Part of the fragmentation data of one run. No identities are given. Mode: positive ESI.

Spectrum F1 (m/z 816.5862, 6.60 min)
184.0735:13 369.3504:3 478.3282:1 697.4792:2 756.5513:16 757.5153:1 758.5690:33 772.5847:1 781.5896:2 799.5896:2 816.5854:100

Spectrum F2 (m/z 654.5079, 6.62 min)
161.1331:3 243.2091:4 335.2615:3 341.3059:8 369.3521:100 575.4453:5 601.5140:21 619.5319:24 637.3036:6 654.5103:47

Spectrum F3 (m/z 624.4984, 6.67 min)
161.0954:3 161.1305:4 221.1164:15 243.2123:4 369.3516:100 370.3542:5 371.3536:3 589.4589:26 589.4904:3 607.4614:7 607.4891:4 624.4955:23

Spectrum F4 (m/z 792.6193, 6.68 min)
184.0735:100 369.3511:4 734.5687:61

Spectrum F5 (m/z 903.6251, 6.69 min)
217.1610:8 219.1745:64 468.2121:11 504.3518:7 519.1942:8 524.2784:41 534.2770:7 535.2908:7 552.3405:13 575.2620:24 592.2579:18 631.3204:43 686.3662:8 686.3923:9 687.3800:23 704.4022:10 742.4379:8 743.4468:10 759.4706:11 761.5747:7 812.5276:8 817.5573:17 843.5704:100 859.5837:28 861.5591:7 861.5923:24 886.5750:7 903.6329:96

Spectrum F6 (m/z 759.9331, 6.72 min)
124.9994:3 184.0735:100 185.0755:4 758.1442:5

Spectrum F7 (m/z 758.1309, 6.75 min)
184.0737:100 369.3542:19 370.3561:27 704.5723:5

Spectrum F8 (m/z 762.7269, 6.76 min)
125.0002:4 184.0736:100 185.0767:45 186.0777:20 369.3518:3 760.1425:10

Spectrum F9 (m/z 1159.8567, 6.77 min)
184.0721:2 370.3551:1 478.3233:1 504.3433:1 723.4988:1 760.5894:15 761.5896:14 762.5938:7 763.5885:4 763.6159:1 764.5875:1 768.5757:1 779.5626:3 780.0616:1 782.5026:1 783.5694:1 784.5629:1 786.5815:1 787.6049:2 794.6119:1 798.5618:1 798.6203:1 799.5927:1 810.6319:1 834.6075:2 835.6107:1 1156.1437:1 1159.8522:100

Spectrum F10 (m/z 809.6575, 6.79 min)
184.0733:100 185.0763:4 604.5381:4 626.5215:13 750.5102:17 760.5817:5 761.5900:5 762.5854:4 782.5641:4 783.5698:5 786.5933:3

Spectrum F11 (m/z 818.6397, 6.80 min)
184.0735:18 760.5851:100 786.6022:5 810.5991:9

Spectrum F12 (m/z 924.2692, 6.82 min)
184.0756:2 219.1747:1 221.0829:1 223.0607:1 267.0007:2 281.0515:5 285.0107:1 297.0821:2 299.0637:1 341.0193:7 355.0717:20 359.0345:1 371.1013:21 415.0375:1 429.0887:20 445.1216:15 463.1318:1 503.1077:3 519.1375:4 577.1212:1 579.5333:1 651.1483:3 811.5800:1 834.5934:5 889.2329:13 924.2703:100

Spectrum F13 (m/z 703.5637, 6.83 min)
147.1166:3 175.1483:2 184.0744:24 297.0865:1 299.1993:2 317.2104:4 335.1925:1 335.2209:2 355.0703:2 355.0903:1 357.0856:1 367.3402:1 369.3522:34 370.3524:5 371.9205:1 372.1020:4 373.1041:1 383.3296:3 385.3431:3 448.1257:1 561.5162:2 562.5353:6 596.1626:1 685.5452:3 703.5686:100

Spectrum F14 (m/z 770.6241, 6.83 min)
161.1323:3 184.0736:45 243.2113:3 331.1900:3 349.2025:5 367.2088:5 369.3520:100 370.3547:6 371.3590:4 735.5539:6 753.5534:3

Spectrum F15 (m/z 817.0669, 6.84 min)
124.9984:4 184.0736:46 185.0749:8 463.3315:3 473.2596:4 502.3293:3 506.3629:13 524.3666:12 524.3929:6 526.3331:11 627.5380:3 633.5481:14 675.4431:5 757.5267:9 758.5873:8 759.5670:4 760.5779:18 786.5856:4 787.6006:10 788.6132:13 789.6189:5 799.5948:5 806.5585:8 810.5976:100 811.5854:5 811.6158:10 812.5998:20 813.6104:5

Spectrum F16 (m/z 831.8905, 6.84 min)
184.0729:46 185.0759:3 649.5156:8 773.5077:5 786.6031:4 810.5987:99 811.6022:100 812.6055:16

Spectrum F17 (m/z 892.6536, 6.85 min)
184.0729:9 391.2886:12 506.3466:4 526.3434:3 580.5285:4 627.5229:3 707.4364:5 739.6026:5 810.6097:4 834.6022:100 839.6704:7 839.6943:3 857.6832:5 874.6713:13 874.7016:4 875.6184:5 892.6591:46

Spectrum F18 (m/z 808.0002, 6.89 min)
184.0740:40 185.0768:5 786.6008:93 787.6039:100 788.6071:27

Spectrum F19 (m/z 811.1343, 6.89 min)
86.0982:3 125.0004:7 184.0737:100 185.0764:12 807.9987:4 808.9958:4

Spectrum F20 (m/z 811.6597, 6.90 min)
86.0981:3 125.0005:8 184.0737:100 184.9626:6 185.0762:41 524.3711:3 525.3730:5 808.9982:26

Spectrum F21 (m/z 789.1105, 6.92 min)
125.0003:4 184.0743:100 185.0771:32 186.0782:13 786.0736:3

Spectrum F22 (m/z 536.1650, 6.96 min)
147.0660:8 149.0450:5 221.0836:6 223.0642:2 265.0197:3 281.0514:76 299.0617:14 326.9667:12 341.0185:10 415.0366:24 503.1068:33 519.1385:26 536.1652:100

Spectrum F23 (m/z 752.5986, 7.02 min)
331.1916:5 349.2025:11 367.2133:8 369.3531:100 717.5473:9 735.5587:13

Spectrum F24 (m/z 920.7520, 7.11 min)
369.3513:5 391.2836:5 467.3729:5 497.3677:4 529.3898:5 534.5238:8 535.1872:3 573.4829:5 589.4858:4 611.4675:16 629.4763:9 727.5869:4 743.5796:6 753.6028:29 767.6202:26 785.6282:16 849.6988:24 867.7054:100 885.7177:28 902.8611:5 920.7493:88

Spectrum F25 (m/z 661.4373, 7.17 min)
381.1174:2 383.3193:2 437.1773:2 493.2430:16 549.3143:18 605.3694:20 605.3958:10 644.5228:2 661.4432:100

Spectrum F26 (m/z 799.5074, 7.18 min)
124.9995:9 184.0736:92 219.1742:12 363.1807:15 369.3494:57 370.3531:47 391.2799:22 391.2955:13 392.2805:26 397.3901:9 492.3624:10 510.3863:13 581.3600:22 686.5574:32 687.3824:9 743.4770:18 762.5933:52 762.6155:31 763.5964:28 764.5943:16 781.5381:20 781.5677:14 784.5609:13 784.6069:13 785.5829:32 786.5819:15 794.6192:9 799.5159:100

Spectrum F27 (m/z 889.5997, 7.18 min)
163.1120:5 219.1742:48 307.1153:4 334.1756:4 346.1805:3 362.1713:9 363.1800:8 468.2091:5 524.2729:8 525.2844:10 564.3386:8 580.3370:5 581.3492:12 630.3231:4 686.3764:23 687.4012:6 742.4310:9 742.4590:9 743.4506:19 782.4933:4 798.5047:8 798.5358:4 799.5155:100 802.6199:6 889.6065:64

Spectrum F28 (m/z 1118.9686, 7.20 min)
264.2692:6 534.5237:100 552.5327:57 567.4351:5 574.5196:16 762.6088:3 1118.9645:31

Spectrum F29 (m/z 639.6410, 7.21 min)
88.1137:40 264.2660:15 282.2821:5 369.3479:7 369.3747:3 370.3579:7 510.1850:6 510.2725:11 534.5268:25 552.5464:13 566.2229:2 566.2481:14 566.3378:5 622.3161:43 622.3521:7 622.4125:31 639.6398:100

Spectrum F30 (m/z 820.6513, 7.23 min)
184.0732:17 762.6002:100

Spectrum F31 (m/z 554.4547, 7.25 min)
253.2711:3 264.2694:18 265.2721:31 266.2754:15 283.2819:4 369.3521:11 518.5201:10 536.5309:100

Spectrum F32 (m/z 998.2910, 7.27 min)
221.0854:1 223.0648:1 266.9985:1 281.0513:5 285.0126:1 297.0851:1 299.0694:1 341.0183:4 355.0703:17 359.0315:1 371.1021:18 415.0351:2 429.0891:12 445.1218:11 503.1075:7 519.1353:2 577.1313:1 741.1992:1 945.6865:1 945.7487:1 947.2211:1 963.2518:11 998.2883:100

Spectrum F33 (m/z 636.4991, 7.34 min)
161.1332:3 337.2697:4 338.2777:6 339.2843:3 369.3523:100 601.5079:24 619.4625:4 619.5233:14 636.5006:16

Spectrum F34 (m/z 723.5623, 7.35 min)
579.5341:12 580.5391:25 581.5419:22 582.5449:100 723.5614:89

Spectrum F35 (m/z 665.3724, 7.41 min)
159.0801:7 177.0913:3 215.1428:12 241.0620:4 259.0721:7 271.2048:3 279.1140:5 297.1232:6 301.1563:3 305.0314:4 315.1331:6 361.0951:8 417.1569:8 485.2813:5 511.2027:16 549.2537:3 567.2632:100 623.3247:63 648.5511:4 665.3732:74

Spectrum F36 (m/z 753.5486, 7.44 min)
135.1169:3 147.1167:4 161.1328:3 331.1908:4 332.1953:3 349.2022:6 350.2047:5 367.2050:9 368.2162:4 369.3518:83 370.3566:100 385.2072:13 574.4973:3 718.5546:13 736.5591:11

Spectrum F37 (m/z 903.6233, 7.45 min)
163.1116:3 217.1589:4 219.1752:38 249.1858:4 305.2504:2 307.1171:3 346.1772:3 362.1729:8 363.1807:4 524.2726:2 525.2836:5 564.3422:10 580.3425:2 581.3475:8 596.4813:3 632.3335:6 686.3892:6 687.3871:2 688.4016:4 742.4443:7 743.4484:14 782.5142:6 798.5126:4 799.5136:60 816.6394:9 850.7006:58 868.7056:5 903.6183:100

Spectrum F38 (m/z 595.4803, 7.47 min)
59.0636:25 369.3394:4 369.3598:2 518.4406:11 535.3885:1 578.4666:5 593.5779:2 595.4876:100

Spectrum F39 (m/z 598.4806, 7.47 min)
121.0965:3 247.2442:7 369.3535:100 383.3660:46 468.3992:9 563.4907:40 580.5544:5 581.4467:10 581.5018:8

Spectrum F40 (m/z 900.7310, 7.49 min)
184.0715:10 243.2130:3 261.2206:3 350.3397:4 370.3516:4 547.4905:5 569.4727:4 571.4678:14 577.5182:11 587.4651:21 611.4662:23 613.4915:5 643.4560:6 799.6816:4 813.5962:7 813.6968:7 814.6543:8 838.6264:5 842.6550:6 847.6353:4 847.6820:69 865.6956:100 882.6811:11 882.6999:11 883.5898:4 883.6974:4 883.7128:5

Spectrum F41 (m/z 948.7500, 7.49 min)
531.4046:6 533.4279:9 549.4894:9 557.4621:6 575.5032:9 601.5145:14 603.5328:11 605.4755:6 613.4789:17 613.5001:6 617.5112:6 618.5094:6 619.4733:7 619.5251:6 631.4918:9 771.5989:6 773.6173:7 781.6354:19 789.6054:9 795.6559:26 877.7053:9 877.7435:22 888.5703:5 895.6693:15 895.7400:100 899.6842:6 913.7040:64 931.6967:27

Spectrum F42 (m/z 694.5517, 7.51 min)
369.3523:7 397.2969:6 421.2943:9 575.5045:21 579.5343:100 659.5397:3 694.5562:61

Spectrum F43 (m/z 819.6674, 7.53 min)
184.0753:2 269.1278:1 300.2911:1 318.2998:2 369.3573:2 373.1680:1 391.1788:9 398.3836:2 409.1880:3 429.2331:1 520.3748:1 522.3874:2 575.5038:1 577.5312:1 621.6094:4 638.6057:4 639.6116:17 656.6308:4 657.6179:31 759.5123:2 759.5745:5 761.6031:2 784.6281:6 801.6440:3 801.6891:1 802.6478:2 819.6580:100

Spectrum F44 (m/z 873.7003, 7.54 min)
184.0737:19 268.9858:5 366.3224:7 368.3360:5 369.3554:4 438.3676:4 536.3895:6 575.4971:20 575.5267:5 576.5053:22 591.4559:7 599.4079:7 617.4808:5 618.3948:7 743.5601:6 758.5149:8 786.6044:100 814.6368:8 815.6342:90 815.6741:9 820.6301:24 838.6333:9 838.6768:4 855.6841:11 855.7020:6 856.6213:35 856.6674:27

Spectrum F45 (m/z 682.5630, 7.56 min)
243.2053:3 282.2813:5 297.2775:4 311.2440:4 369.3492:16 370.3607:3 373.1617:4 383.2592:5 383.2811:3 409.2914:17 411.3136:16 437.3223:5 496.2639:10 497.2738:9 549.4909:69 549.5251:4 552.3256:7 553.3332:11 563.5049:4 608.3961:5 609.4003:15 646.6107:4 647.5242:4 664.5797:6 664.6183:23 665.4544:65 665.5540:8 682.5668:100

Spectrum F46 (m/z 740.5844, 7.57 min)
301.2166:6 303.2323:3 317.2105:3 318.2150:4 319.2251:7 336.2270:3 337.2365:17 369.3525:100 370.3562:56 371.3589:35 669.5594:7 687.5648:11 705.5767:39

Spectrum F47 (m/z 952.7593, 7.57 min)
597.4843:7 599.5018:7 619.4742:4 899.7108:100 917.7191:12

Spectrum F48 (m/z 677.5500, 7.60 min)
135.1174:2 147.1160:3 149.1351:2 161.1344:4 175.1505:3 203.1770:2 209.1185:2 215.1771:2 229.1946:3 233.2290:2 243.2103:2 259.2445:2 291.2010:3 309.2059:12 369.3522:57 383.3304:21 579.5469:2 617.1683:6 659.5333:6 677.5518:100

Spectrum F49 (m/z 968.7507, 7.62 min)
277.2144:1 527.3677:1 573.4860:4 575.5053:9 591.4917:1 599.5011:3 601.5268:3 615.4955:2 631.4859:2 651.4523:1 653.4791:2 659.4721:2 677.4775:2 679.4944:2 807.6230:2 807.6541:1 811.6234:1 846.0760:2 862.1425:3 897.6979:5 915.7078:22 933.6638:1 933.7202:12 950.7341:5 951.6635:1 951.6967:1 951.7335:5 968.7488:100

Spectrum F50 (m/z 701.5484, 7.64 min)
233.2325:2 297.1844:2 315.1924:3 333.2085:6 369.3526:31 383.3317:54 439.2027:6 495.2644:13 551.3267:11 607.3927:6 683.5221:2 683.5459:4 701.5446:100

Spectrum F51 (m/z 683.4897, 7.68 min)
369.3547:7 497.2768:5 498.2739:9 553.3368:6 554.3359:11 609.3918:5 610.4013:25 665.4586:5 666.4642:100 683.4830:10

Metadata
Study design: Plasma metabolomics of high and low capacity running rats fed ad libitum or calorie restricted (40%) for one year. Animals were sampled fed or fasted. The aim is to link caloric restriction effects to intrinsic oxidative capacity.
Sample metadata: run type: pooled QC; method: reversed phase LC-QTOF
Study: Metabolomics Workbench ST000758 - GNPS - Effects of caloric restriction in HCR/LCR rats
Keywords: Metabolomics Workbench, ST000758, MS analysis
